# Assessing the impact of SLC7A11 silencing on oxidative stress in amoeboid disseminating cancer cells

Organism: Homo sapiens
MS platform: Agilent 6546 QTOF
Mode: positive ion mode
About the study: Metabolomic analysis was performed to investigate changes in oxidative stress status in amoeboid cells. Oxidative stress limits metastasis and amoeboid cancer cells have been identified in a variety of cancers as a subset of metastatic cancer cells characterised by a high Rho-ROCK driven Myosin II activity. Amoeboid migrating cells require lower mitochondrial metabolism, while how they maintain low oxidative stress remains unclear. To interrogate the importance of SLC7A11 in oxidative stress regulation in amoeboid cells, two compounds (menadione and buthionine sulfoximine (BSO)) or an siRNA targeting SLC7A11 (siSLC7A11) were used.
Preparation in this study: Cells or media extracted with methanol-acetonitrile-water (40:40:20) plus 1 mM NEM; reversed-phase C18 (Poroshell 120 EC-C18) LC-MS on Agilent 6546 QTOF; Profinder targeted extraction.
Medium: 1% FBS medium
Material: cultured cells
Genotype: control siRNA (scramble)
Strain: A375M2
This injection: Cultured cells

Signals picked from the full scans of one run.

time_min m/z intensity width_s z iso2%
18.53 511.248 8.3e3 33 - -
18.53 519.078 7.3e3 4 - -
18.53 481.259 5.8e3 96 - -
18.54 397.159 9.2e3 6 - -
18.54 359.124 8.1e3 5 - -
18.54 320.255 7.5e3 6 - -
18.54 324.360 7.2e3 16 - -
18.54 367.207 6.3e3 19 - -
18.58 326.658 1.7e4 4 - -
18.58 326.636 1.6e4 5 - -
18.58 326.679 1.4e4 4 - -
18.58 223.110 1.3e4 7 - -
18.58 326.723 1.2e4 5 - -
18.58 326.701 1.2e4 4 - -
18.58 327.330 9.0e3 4 - -
18.58 327.085 5.2e3 4 - -
18.59 604.376 1.0e4 5 1 -
18.59 1057.716 6.9e3 32 1 -
18.61 693.276 1.1e4 6 1 -
18.61 340.185 9.2e3 9 - -
18.61 355.151 7.8e3 11 - -
18.63 495.218 9.2e3 5 - -
18.64 1053.388 2.0e4 5 1 25
18.64 451.228 1.8e4 7 1 -
18.64 289.176 8.0e3 10 - -
18.64 465.207 5.8e3 7 - -
18.64 353.150 5.5e3 24 - -
18.66 429.165 2.0e4 6 1 -
18.66 480.341 5.6e3 37 - -
18.66 455.201 5.6e3 4 - -
18.66 572.450 5.5e3 4 - -
18.68 550.287 1.2e4 6 - -
18.68 528.306 9.3e3 6 - -
18.68 425.212 9.3e3 13 - -
18.68 293.171 7.6e3 12 - -
18.68 579.209 6.0e3 5 - -
18.68 572.269 6.0e3 5 - -
18.68 577.252 5.4e3 4 - -
18.68 737.497 5.2e3 14 - -
18.69 359.238 1.7e4 7 - -
